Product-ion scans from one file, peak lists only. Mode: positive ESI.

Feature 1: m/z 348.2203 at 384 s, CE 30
1) 348.2154: I = 9999
2) 320.2216: I = 442
3) 234.1101: I = 342
4) 194.1154: I = 1380
5) 190.1201: I = 222
6) 152.9196: I = 186
7) 96.8649: I = 361
8) 64.9784: I = 235
9) 61.0246: I = 185

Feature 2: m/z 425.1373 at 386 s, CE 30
1) 392.9961: I = 4541
2) 357.1470: I = 4931
3) 293.0197: I = 4511
4) 240.8757: I = 4694
5) 234.8391: I = 4428
6) 220.9351: I = 8280
7) 146.1227: I = 4504
8) 96.8663: I = 6533
9) 90.9775: I = 9999
10) 60.9093: I = 7792

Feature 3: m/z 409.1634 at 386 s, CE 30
1) 409.1631: I = 9999
2) 392.6660: I = 435
3) 364.7836: I = 400
4) 361.1677: I = 402
5) 289.1042: I = 448
6) 160.0813: I = 419
7) 136.8528: I = 396
8) 96.8653: I = 1208
9) 84.0823: I = 414
10) 80.9486: I = 619

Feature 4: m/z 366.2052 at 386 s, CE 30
1) 308.9004: I = 8158
2) 167.0730: I = 9999
3) 101.9150: I = 8580
4) 100.8709: I = 7600
5) 96.9936: I = 7813
6) 64.9395: I = 7292

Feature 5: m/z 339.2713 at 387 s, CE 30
1) 339.2707: I = 9999
2) 196.8994: I = 113
3) 194.8833: I = 127
4) 96.8671: I = 157
5) 96.8621: I = 168
6) 59.9904: I = 213
7) 59.9875: I = 306

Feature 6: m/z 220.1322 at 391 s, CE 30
1) 220.1314: I = 9999
2) 147.1843: I = 213
3) 90.9775: I = 246
4) 71.9949: I = 211

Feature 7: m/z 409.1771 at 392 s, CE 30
1) 409.1754: I = 9999
2) 291.2309: I = 79
3) 231.8799: I = 79
4) 219.0370: I = 71
5) 161.1106: I = 64
6) 116.0821: I = 62
7) 103.0550: I = 56
8) 80.9486: I = 88

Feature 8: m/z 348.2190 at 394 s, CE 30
1) 348.2155: I = 9999
2) 320.2199: I = 333
3) 289.1171: I = 125
4) 229.1431: I = 171
5) 220.0950: I = 387
6) 180.1002: I = 1257
7) 176.1053: I = 272
8) 74.9420: I = 105

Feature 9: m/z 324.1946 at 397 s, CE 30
1) 274.1684: I = 2234
2) 236.1050: I = 9999
3) 157.1225: I = 2393
4) 149.9002: I = 1592
5) 96.9930: I = 2853
6) 96.8650: I = 3030
7) 80.9482: I = 2070
8) 54.0084: I = 1654

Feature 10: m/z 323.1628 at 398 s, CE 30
1) 323.1623: I = 9999
2) 297.8678: I = 193
3) 262.1853: I = 194
4) 135.0028: I = 191
5) 107.9672: I = 344
6) 96.8641: I = 409
7) 88.9963: I = 190
8) 80.9486: I = 202
9) 60.0571: I = 650
10) 56.9226: I = 190

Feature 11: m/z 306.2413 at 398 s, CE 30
1) 306.2410: I = 9999
2) 148.9549: I = 301
3) 128.8495: I = 256
4) 107.9674: I = 818
5) 90.9774: I = 878
6) 80.9491: I = 275

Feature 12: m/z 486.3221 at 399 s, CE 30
1) 386.4374: I = 562
2) 291.1742: I = 1312
3) 267.1728: I = 874
4) 265.1587: I = 9999
5) 223.1113: I = 854
6) 197.0968: I = 1467
7) 183.0805: I = 2405
8) 171.0807: I = 4311
9) 109.1018: I = 633
10) 96.8639: I = 1252
